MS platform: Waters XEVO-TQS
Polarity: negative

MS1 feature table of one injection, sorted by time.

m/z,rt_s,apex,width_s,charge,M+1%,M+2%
146.859,54,7.5e6,38,-,-,-
146.795,54,7.5e6,20,-,-,-
315.039,54,7.4e6,25,-,-,-
316.511,54,7.4e6,20,-,-,-
208.128,54,7.3e6,33,-,-,-
292.825,54,7.3e6,33,-,-,-
305.756,54,7.2e6,33,-,-,-
301.851,54,7.0e6,20,-,-,-
305.564,54,6.9e6,22,-,-,-
225.861,54,6.8e6,49,-,-,-
305.692,54,6.8e6,25,-,-,-
301.595,54,6.7e6,22,-,-,-
205.183,54,6.7e6,20,-,-,-
305.628,54,6.6e6,25,-,-,-
301.275,54,6.6e6,20,-,-,-
305.500,54,6.6e6,20,-,-,-
305.948,54,6.4e6,22,-,-,-
305.820,54,6.3e6,27,-,-,-
292.569,54,6.0e6,25,-,-,-
292.377,54,6.0e6,22,-,-,-
224.133,54,5.8e6,22,-,-,-
305.436,54,5.8e6,30,-,-,-
316.575,54,5.7e6,20,-,-,-
303.131,54,5.6e6,22,-,-,-
294.233,54,5.6e6,27,-,-,-
204.927,54,5.5e6,17,-,-,-
208.192,54,5.5e6,27,-,-,-
207.360,54,5.4e6,27,-,-,-
292.312,54,5.4e6,22,-,-,-
207.296,54,5.3e6,46,-,-,-
310.173,54,5.3e6,27,-,-,-
301.211,54,5.3e6,20,-,-,-
301.723,54,5.2e6,27,-,-,-
316.895,54,5.0e6,14,-,-,-
316.319,54,5.0e6,17,-,-,-
292.249,54,5.0e6,22,-,-,-
301.979,54,5.0e6,17,-,-,-
301.915,54,4.9e6,38,-,-,-
305.116,54,4.8e6,27,-,-,-
302.043,54,4.7e6,14,-,-,-
310.237,54,4.6e6,22,-,-,-
306.012,54,4.3e6,20,-,-,-
304.092,54,3.9e6,14,-,-,-
324.513,56,1.4e7,12,-,-,-
116.384,56,1.4e7,33,-,-,-
215.170,56,1.4e7,46,-,-,-
255.630,56,1.3e7,32,-,-,-
61.899,56,1.3e7,8,-,-,-
297.178,56,1.3e7,14,-,-,-
61.835,56,1.3e7,17,-,-,-
62.091,56,1.2e7,8,-,-,-
297.242,56,1.2e7,14,-,-,-
297.306,56,1.2e7,27,-,-,-
282.582,56,1.2e7,16,-,-,-
61.963,56,1.2e7,22,-,-,-
205.247,56,1.2e7,27,-,-,-
62.027,56,1.1e7,12,-,-,-
255.694,56,1.1e7,8,-,-,-
61.579,56,1.1e7,11,-,-,-
310.493,56,1.1e7,20,-,-,-
312.094,56,1.1e7,17,-,-,-
207.872,56,1.1e7,27,-,-,-
207.808,56,1.1e7,27,-,-,-
296.538,56,1.1e7,14,-,-,-
61.771,56,1.0e7,11,-,-,-
62.219,56,1.0e7,8,-,-,-
178.678,56,1.0e7,78,-,-,-
256.142,56,1.0e7,13,-,-,-
207.936,56,1.0e7,25,-,-,-
204.287,56,1.0e7,22,-,-,-
338.533,56,1.0e7,12,-,-,-
297.370,56,9.8e6,35,-,-,-
325.537,56,9.6e6,16,-,-,-
206.271,56,9.5e6,27,-,-,-
207.488,56,9.5e6,27,-,-,-
325.601,56,9.4e6,11,-,-,-
178.614,56,9.1e6,75,-,-,-
255.758,56,8.8e6,11,-,-,-
150.829,56,8.8e6,75,-,-,-
255.950,56,8.7e6,8,-,-,-
339.493,56,8.6e6,16,-,-,-
312.030,56,8.1e6,17,-,-,-
313.054,56,8.1e6,20,-,-,-
255.886,56,8.0e6,13,-,-,-
296.474,56,7.9e6,14,-,-,-
208.064,56,7.9e6,27,-,-,-
297.434,56,7.6e6,30,-,-,-
256.206,56,7.4e6,37,-,-,-
365.035,56,7.4e6,13,-,-,-
146.731,56,7.4e6,17,-,-,-
310.429,56,7.4e6,20,-,-,-
61.515,56,7.2e6,16,-,-,-
311.582,56,7.1e6,21,-,-,-
305.244,56,7.1e6,27,-,-,-
326.113,56,6.6e6,24,-,-,-
301.403,56,6.6e6,27,-,-,-
301.787,56,6.4e6,30,-,-,-
305.372,56,6.2e6,22,-,-,-
298.842,56,6.1e6,22,-,-,-
221.444,56,5.9e6,56,-,-,-
213.249,56,5.9e6,38,-,-,-
298.522,56,5.3e6,14,-,-,-
178.486,56,5.3e6,78,-,-,-
313.118,56,5.1e6,22,-,-,-
222.084,56,5.0e6,41,-,-,-
316.703,56,4.9e6,18,-,-,-
316.767,56,4.6e6,17,-,-,-
298.586,56,4.4e6,30,-,-,-
316.831,56,4.4e6,25,-,-,-
216.386,59,1.4e7,64,-,-,-
214.274,59,1.3e7,38,-,-,-
214.210,59,1.2e7,27,-,-,-
223.813,59,1.1e7,49,-,-,-
223.749,59,1.1e7,49,-,-,-
207.744,59,1.1e7,25,-,-,-
207.680,59,9.1e6,33,-,-,-
215.234,59,8.6e6,27,-,-,-
221.636,59,8.0e6,49,-,-,-
221.508,59,7.3e6,49,-,-,-
304.028,59,5.5e6,25,-,-,-
216.258,59,5.2e6,49,-,-,-
223.685,62,1.2e7,46,-,-,-
213.185,62,1.2e7,54,-,-,-
223.877,62,1.1e7,46,-,-,-
223.941,62,1.1e7,49,-,-,-
225.733,62,8.8e6,41,-,-,-
221.892,62,8.5e6,46,-,-,-
224.069,62,8.1e6,51,-,-,-
221.764,62,7.6e6,46,-,-,-
225.605,62,7.6e6,54,-,-,-
225.925,62,7.3e6,54,-,-,-
221.572,62,6.1e6,49,-,-,-
477.891,62,6.0e6,66,-,-,-
223.237,62,6.0e6,70,-,-,-
226.053,62,5.8e6,49,-,-,-
225.541,62,5.5e6,56,-,-,-
225.989,62,5.2e6,54,-,-,-
226.117,62,3.8e6,25,-,-,-
223.621,64,1.1e7,46,-,-,-
223.429,64,1.0e7,43,-,-,-
223.365,64,9.6e6,41,-,-,-
221.828,64,7.9e6,56,-,-,-
225.797,64,6.2e6,62,-,-,-
225.349,64,6.1e6,25,-,-,-
221.316,64,5.7e6,46,-,-,-
479.043,64,3.1e6,45,-,-,-
216.194,64,2.9e6,21,-,-,-
223.301,67,7.4e6,41,-,-,-
478.467,67,6.7e6,63,-,-,-
449.661,67,5.3e6,47,-,-,-
221.700,70,7.7e6,49,-,-,-
221.956,70,7.1e6,49,-,-,-
478.403,70,6.7e6,66,-,-,-
450.814,70,4.1e6,58,-,-,-
451.006,70,3.9e6,53,-,-,-
179.447,70,3.5e6,58,-,-,-
326.369,70,2.8e6,24,-,-,-
221.380,72,6.0e6,43,-,-,-
124.259,72,5.5e6,34,-,-,-
451.518,72,3.5e6,47,-,-,-
150.573,75,5.1e6,16,-,-,-
478.659,75,4.9e6,53,-,-,-
450.750,75,4.6e6,71,-,-,-
151.405,75,2.8e6,16,-,-,-
478.211,78,6.9e6,66,-,-,-
451.134,78,4.5e6,37,-,-,-
127.781,78,3.5e6,63,-,-,-
479.107,78,3.1e6,29,-,-,-
450.558,80,6.8e6,71,-,-,-
450.686,80,5.5e6,63,-,-,-
478.595,80,5.1e6,63,-,-,-
450.942,80,4.4e6,61,-,-,-
450.878,80,4.2e6,58,-,-,-
179.254,83,1.2e7,78,-,-,-
451.390,83,4.5e6,50,-,-,-
116.320,83,3.8e6,53,-,-,-
326.305,83,3.3e6,61,-,-,-
478.979,83,2.8e6,47,-,-,-
201.278,83,2.7e6,24,-,-,-
147.244,83,2.5e6,40,-,-,-
311.646,85,3.4e6,37,-,-,-
451.454,85,3.1e6,45,-,-,-
479.171,85,3.0e6,47,-,-,-
200.637,85,2.8e6,24,-,-,-
365.291,85,2.7e6,34,-,-,-
178.870,88,1.4e7,75,-,-,-
451.262,88,4.4e6,53,-,-,-
478.787,88,4.0e6,50,-,-,-
200.829,88,3.9e6,47,-,-,-
201.150,88,3.1e6,45,-,-,-
298.714,88,2.7e6,13,-,-,-
299.162,88,2.7e6,32,-,-,-
365.163,88,2.4e6,37,-,-,-
301.659,88,2.2e6,18,-,-,-
450.366,91,9.9e6,66,-,-,-
449.789,91,7.3e6,66,-,-,-
449.725,91,6.8e6,63,-,-,-
179.382,91,6.4e6,72,-,-,-
451.198,91,5.2e6,63,-,-,-
326.241,91,4.6e6,16,-,-,-
